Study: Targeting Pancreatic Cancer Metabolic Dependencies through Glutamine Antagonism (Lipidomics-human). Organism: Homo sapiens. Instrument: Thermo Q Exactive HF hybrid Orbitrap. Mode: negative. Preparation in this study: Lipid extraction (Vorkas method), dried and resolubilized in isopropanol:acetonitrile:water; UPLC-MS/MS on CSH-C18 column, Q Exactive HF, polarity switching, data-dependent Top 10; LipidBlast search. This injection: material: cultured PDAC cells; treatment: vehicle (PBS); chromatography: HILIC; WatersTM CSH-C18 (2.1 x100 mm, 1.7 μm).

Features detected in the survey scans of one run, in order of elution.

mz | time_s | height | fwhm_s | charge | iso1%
170.9963 | 731 | 2.7e4 | 25 | - | -
644.0196 | 731 | 2.4e4 | 15 | - | -
73.0283 | 731 | 2.2e4 | 15 | - | -
335.0249 | 731 | 2.0e4 | 30 | - | -
251.0028 | 732 | 4.5e4 | 12 | - | -
114.9360 | 732 | 3.2e4 | 24 | - | -
118.9169 | 732 | 2.1e4 | 41 | - | -
111.0190 | 732 | 2.0e4 | 20 | - | -
91.0363 | 732 | 1.8e4 | 20 | - | -
613.1377 | 734 | 9.1e4 | 15 | 1 | 23
121.5305 | 734 | 3.2e4 | 9 | - | -
121.4866 | 734 | 3.2e4 | 11 | - | -
77.7768 | 734 | 2.6e4 | 11 | - | -
233.0767 | 734 | 2.4e4 | 29 | - | -
152.5337 | 734 | 2.1e4 | 20 | - | -
106.0400 | 735 | 6.4e4 | 9 | - | -
148.0320 | 735 | 3.0e4 | 13 | - | -
77.7763 | 735 | 2.3e4 | 8 | - | -
182.0583 | 736 | 3.6e4 | 11 | - | -
85.0282 | 736 | 3.0e4 | 17 | - | -
111.0184 | 736 | 2.2e4 | 23 | - | -
334.1247 | 737 | 6.5e4 | 13 | 1 | 11
313.9299 | 737 | 4.6e4 | 61 | - | -
77.7541 | 737 | 2.2e4 | 9 | - | -
94.9958 | 739 | 8.1e4 | 16 | - | -
134.0459 | 739 | 5.2e4 | 9 | - | -
90.9856 | 739 | 3.8e4 | 20 | - | -
116.9498 | 739 | 2.9e4 | 16 | - | -
196.9025 | 739 | 2.8e4 | 40 | - | -
76.9808 | 739 | 2.5e4 | 22 | - | -
121.5312 | 739 | 2.4e4 | 7 | - | -
164.9382 | 739 | 2.2e4 | 26 | - | -
194.9534 | 739 | 2.1e4 | 20 | - | -
172.9974 | 739 | 2.0e4 | 17 | - | -
77.7548 | 739 | 1.9e4 | 7 | - | -
114.9364 | 740 | 2.2e4 | 14 | - | -
404.1032 | 741 | 4.2e4 | 32 | - | -
235.9526 | 741 | 4.1e4 | 66 | - | -
90.9543 | 741 | 3.8e4 | 16 | - | -
116.9043 | 741 | 3.1e4 | 16 | - | -
194.8554 | 741 | 2.2e4 | 19 | - | -
134.0459 | 743 | 7.6e4 | 15 | - | -
168.9899 | 743 | 4.1e4 | 11 | - | -
77.7548 | 743 | 2.1e4 | 9 | - | -
77.7772 | 743 | 2.0e4 | 14 | - | -
96.9760 | 744 | 9.6e4 | 63 | - | -
232.9238 | 744 | 7.6e4 | 52 | - | -
99.9242 | 744 | 2.4e4 | 34 | - | -
121.4851 | 744 | 2.0e4 | 11 | - | -
77.7529 | 744 | 1.9e4 | 6 | - | -
208.9336 | 744 | 1.9e4 | 61 | - | -
272.8824 | 746 | 8.9e4 | 56 | - | -
112.0505 | 746 | 3.3e4 | 39 | - | -
121.4844 | 746 | 2.4e4 | 7 | - | -
77.7756 | 746 | 2.0e4 | 4 | - | -
94.9630 | 747 | 7.8e4 | 14 | - | -
90.9548 | 747 | 4.0e4 | 14 | - | -
100.9846 | 747 | 3.4e4 | 17 | - | -
76.9569 | 747 | 2.4e4 | 10 | - | -
168.9904 | 747 | 2.2e4 | 8 | - | -
77.7540 | 747 | 1.9e4 | 5 | - | -
112.0395 | 747 | 1.8e4 | 11 | - | -
94.9964 | 748 | 7.8e4 | 13 | - | -
173.9567 | 748 | 5.3e4 | 39 | - | -
305.9815 | 748 | 3.1e4 | 14 | - | -
306.1745 | 748 | 2.9e4 | 14 | - | -
194.9550 | 748 | 2.2e4 | 14 | - | -
172.9987 | 748 | 2.0e4 | 14 | - | -
155.9464 | 748 | 1.8e4 | 50 | - | -
77.7762 | 750 | 1.8e4 | 6 | - | -
190.9175 | 751 | 2.2e4 | 26 | - | -
77.9684 | 753 | 4.1e4 | 88 | - | -
165.0181 | 753 | 3.7e4 | 32 | - | -
192.9106 | 753 | 2.6e4 | 38 | - | -
121.5321 | 753 | 2.4e4 | 7 | - | -
90.9543 | 754 | 3.9e4 | 19 | - | -
125.8987 | 754 | 3.2e4 | 28 | - | -
116.9502 | 754 | 3.1e4 | 39 | - | -
116.9041 | 754 | 2.8e4 | 14 | - | -
174.0405 | 754 | 2.5e4 | 22 | - | -
306.1707 | 754 | 2.2e4 | 21 | - | -
77.7552 | 754 | 2.1e4 | 8 | - | -
146.0160 | 755 | 2.4e4 | 15 | - | -
94.9625 | 757 | 7.1e4 | 21 | - | -
121.5322 | 757 | 2.4e4 | 8 | - | -
305.9785 | 757 | 2.4e4 | 13 | - | -
76.9565 | 757 | 2.3e4 | 13 | - | -
194.8554 | 757 | 2.0e4 | 13 | - | -
94.9958 | 758 | 6.6e4 | 11 | - | -
174.9537 | 758 | 2.9e4 | 40 | - | -
194.9531 | 758 | 1.8e4 | 21 | - | -
121.4888 | 759 | 2.0e4 | 7 | - | -
112.9845 | 761 | 2.3e4 | 8 | - | -
118.9171 | 761 | 2.2e4 | 18 | - | -
76.9569 | 762 | 2.3e4 | 15 | - | -
193.0342 | 762 | 2.2e4 | 17 | - | -
194.8568 | 762 | 1.8e4 | 15 | - | -
150.9366 | 764 | 2.6e4 | 51 | - | -
143.9150 | 764 | 1.9e4 | 24 | - | -
94.9962 | 765 | 7.6e4 | 11 | - | -
94.9914 | 765 | 2.9e4 | 11 | - | -
122.9663 | 765 | 2.8e4 | 32 | - | -
121.4862 | 765 | 2.4e4 | 7 | - | -
121.5309 | 765 | 2.4e4 | 13 | - | -
229.0109 | 766 | 4.3e4 | 36 | - | -
262.9065 | 766 | 4.0e4 | 50 | - | -
114.9329 | 766 | 3.2e4 | 15 | - | -
99.9243 | 766 | 2.7e4 | 50 | - | -
172.9169 | 766 | 2.0e4 | 15 | - | -
103.0022 | 768 | 1.8e4 | 15 | - | -
322.0436 | 769 | 5.0e4 | 22 | 1 | 10
116.9507 | 769 | 2.2e4 | 14 | - | -
192.9104 | 769 | 2.1e4 | 44 | - | -
107.9331 | 771 | 3.3e4 | 10 | - | -
174.9543 | 771 | 2.9e4 | 18 | - | -
121.4881 | 771 | 1.8e4 | 6 | - | -
114.0547 | 771 | 1.8e4 | 22 | - | -
94.9962 | 772 | 7.8e4 | 6 | - | -
114.9353 | 772 | 3.6e4 | 25 | - | -
112.0503 | 774 | 3.0e4 | 21 | - | -
355.0400 | 774 | 2.7e4 | 14 | - | -
74.9926 | 774 | 2.5e4 | 84 | - | -
196.9353 | 774 | 2.3e4 | 18 | - | -
78.9578 | 775 | 9.5e4 | 25 | - | -
112.9843 | 775 | 3.5e4 | 50 | - | -
77.7879 | 775 | 1.9e4 | 15 | - | -
332.9482 | 776 | 2.4e4 | 10 | - | -
193.0346 | 776 | 2.3e4 | 24 | - | -
232.8946 | 776 | 1.8e4 | 28 | - | -
121.5083 | 778 | 2.9e4 | 15 | - | -
77.7537 | 778 | 2.8e4 | 10 | - | -
296.8817 | 778 | 2.6e4 | 47 | - | -
77.7761 | 778 | 2.5e4 | 8 | - | -
91.0051 | 778 | 2.0e4 | 22 | - | -
94.9913 | 779 | 3.6e4 | 17 | - | -
190.9180 | 779 | 3.4e4 | 63 | - | -
121.5291 | 779 | 3.3e4 | 5 | - | -
114.9363 | 779 | 2.9e4 | 10 | - | -
77.7538 | 779 | 2.8e4 | 8 | - | -
121.4846 | 779 | 2.4e4 | 5 | - | -
198.9538 | 779 | 2.2e4 | 19 | - | -
115.0241 | 780 | 4.5e4 | 11 | - | -
121.4863 | 780 | 4.0e4 | 12 | - | -
114.9353 | 780 | 3.8e4 | 56 | - | -
77.7769 | 780 | 3.3e4 | 9 | - | -
77.7880 | 780 | 2.3e4 | 7 | - | -
150.9375 | 780 | 2.2e4 | 33 | - | -
76.9807 | 780 | 2.1e4 | 18 | - | -
121.5525 | 780 | 2.1e4 | 11 | - | -
486.0318 | 780 | 2.1e4 | 29 | - | -
135.9696 | 780 | 2.0e4 | 24 | - | -
121.5306 | 782 | 4.3e4 | 14 | - | -
77.7768 | 782 | 3.7e4 | 7 | - | -
77.7429 | 782 | 2.2e4 | 7 | - | -
137.9531 | 782 | 2.0e4 | 18 | - | -
121.4644 | 782 | 2.0e4 | 8 | - | -
94.9626 | 783 | 8.2e4 | 22 | - | -
90.9544 | 783 | 4.9e4 | 19 | - | -
76.9566 | 783 | 2.3e4 | 20 | - | -
72.9919 | 785 | 4.7e4 | 14 | - | -
235.9907 | 785 | 4.3e4 | 18 | - | -
77.7772 | 785 | 3.4e4 | 5 | - | -
121.5092 | 785 | 2.8e4 | 14 | - | -
314.9642 | 785 | 2.7e4 | 11 | - | -
188.9708 | 785 | 2.4e4 | 16 | - | -
77.7887 | 785 | 2.2e4 | 7 | - | -
154.9947 | 785 | 2.2e4 | 14 | - | -
121.4654 | 785 | 2.0e4 | 11 | - | -
215.9356 | 785 | 2.0e4 | 16 | - | -
121.5534 | 785 | 1.9e4 | 14 | - | -
122.9664 | 786 | 3.6e4 | 24 | - | -
132.6498 | 786 | 2.8e4 | 8 | - | -
112.0505 | 786 | 2.8e4 | 66 | - | -
133.3777 | 786 | 2.7e4 | 8 | - | -
77.7434 | 786 | 2.3e4 | 9 | - | -
119.9419 | 786 | 1.9e4 | 35 | - | -
116.9494 | 786 | 1.9e4 | 11 | - | -
190.9184 | 787 | 4.2e4 | 27 | - | -
121.4866 | 787 | 3.9e4 | 14 | - | -
121.5320 | 787 | 3.8e4 | 14 | - | -
77.7546 | 787 | 3.2e4 | 9 | - | -
114.9368 | 787 | 3.0e4 | 18 | - | -
77.7775 | 787 | 2.3e4 | 5 | - | -
77.7892 | 787 | 2.2e4 | 11 | - | -
322.8611 | 787 | 1.8e4 | 44 | - | -
256.8897 | 788 | 5.0e4 | 52 | - | -
165.0185 | 788 | 4.1e4 | 48 | - | -
115.0250 | 788 | 3.8e4 | 24 | - | -
121.4875 | 788 | 3.2e4 | 15 | - | -
162.9588 | 788 | 2.8e4 | 62 | - | -
77.7762 | 790 | 3.0e4 | 8 | - | -
77.7540 | 790 | 3.0e4 | 5 | - | -
77.7880 | 790 | 2.0e4 | 5 | - | -
121.4641 | 790 | 1.8e4 | 4 | - | -
121.5311 | 791 | 3.8e4 | 15 | - | -
76.9569 | 791 | 2.0e4 | 7 | - | -
164.9385 | 793 | 5.8e4 | 16 | - | -
90.9548 | 793 | 4.3e4 | 9 | - | -
94.9914 | 793 | 3.4e4 | 7 | - | -
77.7554 | 793 | 2.9e4 | 6 | - | -
165.0184 | 794 | 3.9e4 | 21 | - | -
77.7781 | 794 | 2.9e4 | 15 | - | -
94.9962 | 795 | 7.1e4 | 16 | - | -
90.9859 | 795 | 4.5e4 | 19 | - | -
486.0414 | 795 | 2.3e4 | 16 | - | -
116.9500 | 795 | 2.3e4 | 20 | - | -
76.9810 | 795 | 2.2e4 | 37 | - | -
87.0075 | 797 | 6.4e4 | 6 | - | -
78.9657 | 797 | 2.7e4 | 18 | - | -
121.5111 | 797 | 2.3e4 | 8 | - | -
121.0281 | 798 | 2.6e4 | 30 | - | -
203.0665 | 799 | 6.3e4 | 14 | - | -
174.9532 | 799 | 1.9e4 | 10 | - | -
78.9578 | 801 | 6.0e4 | 7 | - | -
282.0192 | 801 | 5.5e4 | 12 | - | -
587.0274 | 801 | 4.3e4 | 12 | 1 | 22
94.9914 | 801 | 3.8e4 | 20 | - | -
121.5326 | 801 | 3.8e4 | 18 | - | -
106.0398 | 801 | 3.7e4 | 8 | - | -
77.7775 | 801 | 3.7e4 | 7 | - | -
121.5102 | 801 | 3.1e4 | 12 | - | -
77.7440 | 801 | 2.3e4 | 18 | - | -
289.0321 | 801 | 2.2e4 | 26 | - | -
94.9630 | 802 | 7.9e4 | 10 | - | -
237.1234 | 802 | 7.8e4 | 21 | - | -
278.9804 | 802 | 7.6e4 | 14 | 1 | 10
361.0062 | 802 | 6.9e4 | 14 | 1 | 17
243.0412 | 802 | 5.1e4 | 19 | 1 | 13
121.5331 | 802 | 4.3e4 | 7 | - | -
77.7786 | 802 | 3.5e4 | 6 | - | -
117.0180 | 802 | 2.6e4 | 12 | - | -
116.0705 | 802 | 2.3e4 | 34 | - | -
121.5543 | 802 | 2.3e4 | 10 | - | -
77.7896 | 802 | 2.1e4 | 16 | - | -
118.0497 | 802 | 1.8e4 | 15 | - | -
163.0725 | 804 | 9.9e4 | 16 | - | -
256.9947 | 804 | 7.1e4 | 16 | 1 | 12
242.0508 | 804 | 4.8e4 | 14 | - | -
141.0178 | 804 | 3.6e4 | 10 | - | -
77.7555 | 804 | 3.2e4 | 15 | - | -
125.8987 | 804 | 3.2e4 | 29 | - | -
322.9663 | 804 | 2.3e4 | 16 | - | -
121.4664 | 804 | 2.3e4 | 14 | - | -
360.0095 | 804 | 2.2e4 | 12 | - | -
258.9791 | 804 | 1.9e4 | 15 | - | -
419.0468 | 804 | 1.8e4 | 11 | - | -
241.0296 | 805 | 6.5e4 | 16 | - | -
125.0231 | 805 | 5.2e4 | 16 | - | -
99.0072 | 805 | 5.1e4 | 7 | - | -
366.1076 | 805 | 4.4e4 | 11 | - | -
121.4879 | 805 | 4.4e4 | 12 | - | -
282.0323 | 805 | 4.0e4 | 11 | - | -
239.0219 | 805 | 2.4e4 | 14 | - | -
219.0474 | 805 | 2.2e4 | 15 | - | -
219.0350 | 805 | 2.1e4 | 12 | - | -
205.0518 | 805 | 1.9e4 | 16 | - | -
94.9959 | 806 | 7.2e4 | 19 | - | -
107.9328 | 806 | 4.6e4 | 60 | - | -
99.0073 | 806 | 4.4e4 | 14 | - | -
77.7777 | 806 | 3.3e4 | 5 | - | -
170.9960 | 806 | 2.6e4 | 22 | - | -
77.7889 | 806 | 2.3e4 | 8 | - | -
77.7542 | 806 | 2.1e4 | 10 | - | -
300.9834 | 806 | 1.9e4 | 15 | - | -
261.9776 | 806 | 1.8e4 | 16 | - | -
159.0293 | 806 | 1.8e4 | 11 | - | -
71.0127 | 808 | 5.6e4 | 11 | - | -
290.9703 | 808 | 3.3e4 | 14 | - | -
77.7557 | 808 | 3.1e4 | 8 | - | -
356.9416 | 808 | 1.8e4 | 21 | - | -
121.4891 | 809 | 3.4e4 | 8 | - | -
77.7565 | 809 | 3.0e4 | 5 | - | -
275.0050 | 809 | 2.6e4 | 18 | - | -
126.9034 | 809 | 2.5e4 | 12 | - | -
121.4678 | 809 | 1.8e4 | 11 | - | -
90.9859 | 810 | 4.7e4 | 11 | - | -
121.5338 | 810 | 3.8e4 | 7 | - | -
164.9384 | 810 | 3.5e4 | 11 | - | -
165.0185 | 810 | 3.2e4 | 26 | - | -
402.9936 | 812 | 4.9e4 | 30 | 1 | 12
121.5117 | 812 | 2.2e4 | 11 | - | -
116.9504 | 812 | 2.1e4 | 22 | - | -
77.7790 | 813 | 3.2e4 | 18 | - | -
114.9365 | 816 | 2.9e4 | 25 | - | -
76.9813 | 816 | 2.0e4 | 18 | - | -
162.9585 | 817 | 2.5e4 | 30 | - | -
90.9544 | 819 | 4.6e4 | 11 | - | -
362.0495 | 819 | 2.7e4 | 19 | - | -
121.5348 | 819 | 2.4e4 | 11 | - | -
121.4901 | 820 | 2.6e4 | 16 | - | -
174.9538 | 820 | 2.2e4 | 22 | - | -
77.7568 | 820 | 1.9e4 | 7 | - | -
77.7796 | 820 | 1.9e4 | 5 | - | -
425.0795 | 821 | 4.9e4 | 19 | - | -
132.0288 | 821 | 1.8e4 | 11 | - | -
196.9345 | 823 | 2.7e4 | 23 | - | -
429.0861 | 824 | 3.1e4 | 22 | 1 | 13
77.7570 | 825 | 1.8e4 | 18 | - | -
173.9567 | 828 | 4.2e4 | 63 | - | -
190.9180 | 828 | 3.6e4 | 22 | - | -
121.5356 | 828 | 2.2e4 | 8 | - | -
174.9539 | 828 | 2.0e4 | 25 | - | -
94.9960 | 830 | 7.2e4 | 28 | - | -
128.0340 | 830 | 6.1e4 | 7 | - | -
90.9857 | 830 | 4.8e4 | 10 | - | -
134.0459 | 830 | 4.7e4 | 21 | - | -
125.8987 | 830 | 4.0e4 | 15 | - | -
91.0364 | 830 | 2.1e4 | 8 | - | -
77.7576 | 830 | 1.9e4 | 7 | - | -
112.9844 | 831 | 4.5e4 | 30 | - | -
235.9527 | 831 | 2.8e4 | 71 | - | -
165.0185 | 831 | 2.7e4 | 23 | - | -
80.9640 | 831 | 2.6e4 | 197 | - | -
121.0282 | 831 | 2.3e4 | 50 | - | -
94.9631 | 832 | 7.6e4 | 8 | - | -
505.9870 | 832 | 5.5e4 | 71 | - | -
94.9965 | 832 | 5.4e4 | 17 | - | -
90.9549 | 832 | 4.5e4 | 19 | - | -
313.9302 | 832 | 3.9e4 | 54 | 1 | 14
85.9983 | 832 | 2.7e4 | 56 | - | -
121.4911 | 832 | 2.2e4 | 5 | - | -
93.0175 | 832 | 2.1e4 | 11 | - | -
174.9545 | 832 | 2.1e4 | 8 | - | -
77.7799 | 832 | 1.9e4 | 12 | - | -
172.9167 | 832 | 1.9e4 | 19 | - | -
91.0367 | 835 | 2.0e4 | 10 | - | -
76.9812 | 835 | 1.9e4 | 10 | - | -
162.9593 | 836 | 3.1e4 | 38 | - | -
228.9310 | 836 | 2.2e4 | 45 | - | -
121.5366 | 836 | 2.0e4 | 8 | - | -
94.9913 | 838 | 4.5e4 | 38 | 1 | 7
114.9357 | 838 | 3.6e4 | 15 | - | -
114.9358 | 838 | 3.1e4 | 47 | - | -
116.0706 | 838 | 2.9e4 | 36 | - | -
74.9927 | 838 | 2.9e4 | 76 | - | -
93.0176 | 838 | 1.9e4 | 62 | - | -
134.0459 | 839 | 4.6e4 | 6 | - | -
164.9385 | 841 | 8.3e4 | 36 | - | -
256.8898 | 841 | 6.4e4 | 43 | - | -
196.9350 | 842 | 3.9e4 | 39 | - | -
296.8821 | 842 | 3.0e4 | 46 | - | -
112.0504 | 842 | 2.3e4 | 12 | - | -
121.4921 | 842 | 2.2e4 | 19 | - | -
262.9066 | 843 | 4.3e4 | 50 | - | -
172.9157 | 843 | 2.1e4 | 28 | - | -
76.9565 | 843 | 1.9e4 | 15 | - | -
402.0099 | 843 | 1.8e4 | 34 | - | -
125.8987 | 845 | 5.4e4 | 18 | - | -
162.9592 | 845 | 3.1e4 | 22 | - | -
121.4911 | 845 | 2.2e4 | 6 | - | -
190.9180 | 846 | 4.6e4 | 42 | - | -
134.0459 | 846 | 4.5e4 | 15 | - | -
114.9357 | 846 | 3.6e4 | 35 | - | -
77.7804 | 846 | 1.8e4 | 12 | - | -
232.8950 | 847 | 2.6e4 | 40 | - | -
121.0285 | 847 | 2.2e4 | 15 | - | -
121.5358 | 849 | 2.2e4 | 11 | - | -
173.9573 | 849 | 2.0e4 | 7 | - | -
154.0612 | 849 | 2.0e4 | 22 | - | -
77.7580 | 849 | 1.9e4 | 15 | - | -
118.9406 | 850 | 4.7e4 | 6 | - | -
122.9663 | 850 | 3.1e4 | 19 | - | -
179.0553 | 852 | 2.5e4 | 22 | - | -
94.9961 | 853 | 6.2e4 | 13 | - | -
121.4904 | 853 | 2.1e4 | 11 | - | -
164.9385 | 854 | 4.7e4 | 24 | - | -
94.9914 | 854 | 3.8e4 | 14 | - | -
152.9163 | 856 | 6.7e4 | 8 | - | -
121.4929 | 856 | 2.2e4 | 18 | - | -
162.9597 | 857 | 1.8e4 | 25 | - | -
78.9657 | 859 | 2.3e4 | 95 | - | -
121.5369 | 859 | 2.1e4 | 13 | - | -
236.0227 | 862 | 9.6e4 | 16 | 1 | 5
90.9545 | 862 | 4.7e4 | 18 | - | -
112.9843 | 862 | 3.1e4 | 44 | - | -
91.0051 | 862 | 2.1e4 | 28 | - | -
96.9416 | 863 | 6.7e4 | 17 | - | -
114.9366 | 863 | 3.4e4 | 25 | - | -
275.0878 | 865 | 2.6e4 | 13 | - | -
112.0507 | 865 | 1.8e4 | 13 | - | -
198.9541 | 865 | 1.8e4 | 20 | - | -
121.5371 | 866 | 2.2e4 | 11 | - | -
305.5693 | 867 | 4.8e4 | 16 | - | -
90.9862 | 867 | 3.8e4 | 11 | - | -
125.8986 | 867 | 3.1e4 | 13 | - | -
406.9014 | 867 | 2.5e4 | 25 | 1 | 23
94.9914 | 869 | 5.1e4 | 23 | - | -
633.1248 | 869 | 2.0e4 | 17 | 1 | 22
112.0502 | 869 | 1.9e4 | 50 | - | -
77.7808 | 869 | 1.9e4 | 28 | - | -
588.0733 | 869 | 1.8e4 | 14 | - | -
121.4929 | 870 | 2.2e4 | 18 | - | -
673.0563 | 870 | 2.0e4 | 18 | 1 | 34
165.0185 | 871 | 2.5e4 | 53 | - | -
116.0704 | 871 | 1.9e4 | 30 | - | -
261.0720 | 873 | 6.7e4 | 14 | - | -
90.9547 | 873 | 4.7e4 | 11 | - | -
229.0458 | 873 | 2.7e4 | 14 | - | -
247.0565 | 874 | 3.3e4 | 15 | - | -
121.5379 | 874 | 2.3e4 | 11 | - | -
